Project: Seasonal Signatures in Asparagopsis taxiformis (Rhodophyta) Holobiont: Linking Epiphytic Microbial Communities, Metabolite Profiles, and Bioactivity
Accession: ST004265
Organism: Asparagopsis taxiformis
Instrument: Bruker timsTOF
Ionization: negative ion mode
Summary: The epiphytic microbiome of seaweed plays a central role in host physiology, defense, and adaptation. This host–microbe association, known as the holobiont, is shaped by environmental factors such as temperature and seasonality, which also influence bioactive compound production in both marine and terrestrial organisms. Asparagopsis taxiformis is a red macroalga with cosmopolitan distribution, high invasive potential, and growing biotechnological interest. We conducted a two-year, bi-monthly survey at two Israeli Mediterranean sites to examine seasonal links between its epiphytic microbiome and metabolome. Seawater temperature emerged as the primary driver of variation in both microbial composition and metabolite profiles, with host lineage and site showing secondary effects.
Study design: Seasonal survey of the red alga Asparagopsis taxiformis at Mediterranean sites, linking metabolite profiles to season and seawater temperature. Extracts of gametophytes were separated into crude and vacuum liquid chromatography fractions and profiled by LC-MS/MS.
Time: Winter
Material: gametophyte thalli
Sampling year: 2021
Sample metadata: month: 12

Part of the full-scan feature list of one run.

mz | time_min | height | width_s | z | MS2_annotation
441.0109 | 8.90 | 2.4e4 | 8 | 1 |
439.0128 | 8.90 | 1.3e4 | 8 | - |
255.2332 | 8.95 | 1.8e6 | 8 | 1 |
585.5285 | 8.95 | 2.1e4 | 8 | 1 |
323.2209 | 8.95 | 5.5e3 | 8 | - |
313.1918 | 8.95 | 5.2e3 | 7 | - |
295.2259 | 8.95 | 5.0e3 | 8 | - |
337.2362 | 8.95 | 4.5e3 | 8 | - |
413.0156 | 8.98 | 2.2e4 | 9 | 1 |
411.0176 | 8.98 | 9.5e3 | 9 | - |
355.3219 | 9.01 | 6.0e3 | 9 | - |
340.2857 | 9.04 | 1.1e4 | 5 | - |
457.0415 | 9.04 | 7.0e3 | 9 | - |
485.0370 | 9.04 | 5.1e3 | 9 | - |
303.2333 | 9.13 | 8.0e4 | 9 | 1 |
281.2490 | 9.16 | 6.6e5 | 9 | 1 |
655.4218 | 9.16 | 9.5e4 | 7 | 1 | C39H59O8-
691.3984 | 9.16 | 4.5e4 | 6 | 1 | C39H60ClO8-
611.5439 | 9.16 | 9.0e3 | 9 | 1 |
623.3593 | 9.16 | 8.9e3 | 9 | - |
701.4271 | 9.16 | 5.1e3 | 6 | - |
295.2645 | 9.19 | 1.2e4 | 11 | 1 |
434.2466 | 9.19 | 9.8e3 | 8 | - |
492.2693 | 9.19 | 5.0e3 | 8 | - |
478.2540 | 9.19 | 5.0e3 | 8 | - |
470.2230 | 9.22 | 1.8e4 | 8 | 1 |
468.2256 | 9.22 | 1.4e4 | 9 | 1 |
432.2481 | 9.22 | 9.5e3 | 8 | - |
124.9245 | 9.22 | 7.3e3 | 11 | - |
126.9222 | 9.22 | 7.0e3 | 11 | - |
695.3117 | 9.25 | 2.6e4 | 6 | - |
681.2955 | 9.25 | 1.0e4 | 8 | - |
269.2488 | 9.29 | 1.8e5 | 17 | 1 |
415.3063 | 9.32 | 1.6e5 | 8 | 1 |
443.2421 | 9.32 | 9.3e4 | 54 | 1 |
401.2908 | 9.32 | 4.2e4 | 8 | 1 |
446.2416 | 9.32 | 1.3e4 | 48 | - |
391.2619 | 9.32 | 1.2e4 | 8 | - |
447.2370 | 9.32 | 6.2e3 | 63 | - |
393.2600 | 9.32 | 4.8e3 | 8 | - |
